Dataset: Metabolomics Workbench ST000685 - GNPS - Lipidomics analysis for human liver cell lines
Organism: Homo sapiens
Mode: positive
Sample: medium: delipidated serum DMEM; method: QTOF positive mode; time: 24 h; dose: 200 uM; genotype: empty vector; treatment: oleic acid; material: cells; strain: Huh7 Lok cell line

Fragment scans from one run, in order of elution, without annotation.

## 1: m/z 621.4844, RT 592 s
large, >10%: m/z 621.4864
small, <10%: m/z 619.6578

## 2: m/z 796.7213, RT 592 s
large, >10%: m/z 523.4620,524.4655,796.7161
small, <10%: m/z 495.4304,496.4366,497.4447,521.4478,522.4535,525.4730,549.4816,550.4830,551.4919,552.4968,553.4995,576.5092,577.5095,578.5146,579.5196,580.5251,581.5290,607.5494,794.1495

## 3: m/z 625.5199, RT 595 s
large, >10%: m/z 88.1125,620.6687,625.5178
small, <10%: m/z 89.1152,95.0901,119.0862,121.1100,245.2272,271.2350,282.2746,282.3062,299.3096,337.2704,339.2885,340.3535,387.3848,391.2806,538.5305,565.4276,607.3754,608.4004,623.6056

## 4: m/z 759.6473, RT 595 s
large, >10%: m/z 184.0719,759.6443
small, <10%: m/z 185.0741,481.4214,495.4401,517.4163,531.4314,559.4648,723.7006,741.7076,757.2076

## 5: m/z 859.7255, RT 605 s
large, >10%: m/z 536.4739,547.4714,548.4751,559.4706,560.4743,561.4858,562.4908,573.4860,574.4897,575.5020,576.5052,587.5023,588.5059,590.5218,601.5193,602.5224,616.5353,824.7189,825.6960,842.7308
small, <10%: m/z 535.4706,600.5056

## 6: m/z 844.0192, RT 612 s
large, >10%: m/z 521.4587,545.4539,547.4687,561.4911,573.4871,575.5023,577.5210,589.5194,601.5223,825.7322,829.7264
small, <10%: m/z 184.0717,233.1900,311.2562,339.2902,499.4627,519.4356,527.4803,563.4902,583.6340,603.5383,811.7245

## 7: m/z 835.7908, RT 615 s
large, >10%: m/z 535.4722,536.4758,538.4911,549.4879,550.4912,561.4873,562.4913,563.5031,564.5071,575.5029,576.5064,578.5219,590.5219,604.5375
small, <10%: m/z 537.4874,547.4706,548.4751,577.5190,589.5198,592.5388,603.5339,818.7299

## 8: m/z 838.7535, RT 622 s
large, >10%: m/z 537.4860,538.4901,539.4930,549.4863,550.4915,551.4931,563.5018,564.5064,565.5086,566.5204,567.5252,577.5179,578.5209,579.5252,592.5380,593.5402
small, <10%: m/z 555.4962,556.4954,581.5113,583.5266,591.5364,634.7079

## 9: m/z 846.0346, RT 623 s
large, >10%: m/z 313.2703,539.4907,547.4716,549.4895,550.4899,563.5049,573.4905,574.5018,575.5017,576.5103,577.5174,579.5222,601.5204,603.5350,829.7336
small, <10%: m/z 339.2897,538.4859,545.4568,578.5055,591.5352,604.5341,843.0167

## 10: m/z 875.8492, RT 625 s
large, >10%: m/z 339.2894,550.4912,575.5014,576.5049,577.5162,578.5202,601.5186,602.5219,603.5328,604.5355,858.7628
small, <10%: m/z 237.2209,265.2523,313.2735,340.2929,549.4880,629.5496,630.5530,840.7504,872.9666

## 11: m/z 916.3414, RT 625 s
large, >10%: m/z 611.8791,612.8855,613.8907,916.3393
small, <10%: m/z 601.5172,603.5325,610.8721,614.8933

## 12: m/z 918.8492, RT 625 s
large, >10%: m/z 613.8917,614.8961
small, <10%: m/z 611.8813,612.8860,615.8975,918.8436

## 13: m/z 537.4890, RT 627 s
large, >10%: m/z 284.3313,285.3346,535.8925

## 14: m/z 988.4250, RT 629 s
large, >10%: m/z 339.2906,637.5216,641.5468,643.5643,651.5367,663.5411,665.5490,679.5742,689.5462,906.7612,930.7601,971.8040,971.8672,988.4339
small, <10%: m/z 88.1149,311.2386,611.4910,667.5624,691.5847,701.5507,928.7499,946.7916

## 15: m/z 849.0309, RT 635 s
large, >10%: m/z 549.4871,551.5012,575.5045,577.5188,603.5337
small, <10%: m/z 237.2192,265.2520,523.4819,547.4844,550.4925,576.5054,578.5244,579.5357,604.5417,813.7596,831.7285,846.0255

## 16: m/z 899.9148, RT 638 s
large, >10%: m/z 264.2658,265.2706,289.2514,551.5059,575.5025,576.5056,577.5134,593.5433,600.5022,601.5182,602.5216,603.5322,615.6336,616.6326,617.6392,627.5319,631.5602,881.7866,882.7599,883.7747,897.7918,897.8909

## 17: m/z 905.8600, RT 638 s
large, >10%: m/z 579.5258,603.5348,604.5386,605.5412,606.5441,888.8015
small, <10%: m/z 577.5129,578.5211,580.5285,630.5535,631.5577,632.5609

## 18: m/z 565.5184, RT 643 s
large, >10%: m/z 281.2944,282.2789,299.3048,309.3267,310.3105,327.3367
small, <10%: m/z 71.0866,95.0861,547.5610,550.6257

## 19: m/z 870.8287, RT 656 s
large, >10%: m/z 580.5361,581.5411,582.5443,583.5480,870.8307
small, <10%: m/z 547.4730,579.5356,601.5238,683.5927,853.7235

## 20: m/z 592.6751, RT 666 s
large, >10%: m/z 590.7733,592.6740
small, <10%: m/z 284.3314,340.3939

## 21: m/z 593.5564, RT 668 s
large, >10%: m/z 284.3318,285.3345,340.3938,341.3978,591.7714,593.5538

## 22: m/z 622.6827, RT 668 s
large, >10%: m/z 593.6786,622.6858
small, <10%: m/z 282.3177,284.3313,300.3278,340.3962,341.3999,591.7655,594.6890

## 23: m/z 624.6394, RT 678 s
large, >10%: m/z 88.1126,537.5333,624.6384
small, <10%: m/z 281.2945,282.2795,299.3084

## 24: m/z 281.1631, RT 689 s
large, >10%: m/z 149.0229,150.0259,151.0280,207.0913
small, <10%: m/z 121.0264,122.0307,123.0322,206.0878

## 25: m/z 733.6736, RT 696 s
large, >10%: m/z 184.0722,733.6827
small, <10%: m/z 185.0754,187.1468,287.2721,301.2876,313.2898,365.3204,367.3365,369.3497,391.3514,431.3825,445.4025,457.4080,513.4712,525.4647,579.5096,593.5225,621.5640,715.6700,731.3224,731.4489

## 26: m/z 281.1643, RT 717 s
large, >10%: m/z 149.0225,150.0258,151.0275,207.0906,281.1645
small, <10%: m/z 121.0280,206.0879

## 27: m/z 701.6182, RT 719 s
large, >10%: m/z 701.6216
small, <10%: m/z 163.1518,175.1528,179.0006,255.2041,333.2875,367.3354,371.2412,581.5401,603.5286,619.5190,641.3505,683.9100

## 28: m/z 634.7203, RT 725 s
large, >10%: m/z 634.7217
small, <10%: m/z 617.4252,632.6729

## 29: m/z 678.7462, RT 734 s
large, >10%: m/z 356.3886,678.7498

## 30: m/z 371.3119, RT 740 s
large, >10%: m/z 81.0701,101.0580,129.0538,134.1050,135.1152,147.0653,147.1154,148.1197,149.1239,161.1317,162.1351,176.1501,177.1560,216.1758,234.2334,244.2119,266.9986,281.0516,285.0121,289.2758,355.0707,371.3167

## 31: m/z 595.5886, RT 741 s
large, >10%: m/z 59.0622,595.5889
small, <10%: m/z 281.2933,282.2812,299.3064,309.3266,310.3069,310.3292,311.3106,311.3296,312.3171,313.2702,317.1295,328.3376,329.3399,338.3433,510.7093,537.5353,559.5159,593.6635

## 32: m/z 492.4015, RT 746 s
large, >10%: m/z 102.1284,419.2336
small, <10%: m/z 149.0246,307.1062,363.1701,407.1861,474.4033,475.2897

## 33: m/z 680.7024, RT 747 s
large, >10%: m/z 88.1124,663.4516,680.7010
small, <10%: m/z 327.3322,439.2002,495.2615,551.3263,587.5481,593.5952,602.8398,607.3919,678.4424,678.5270
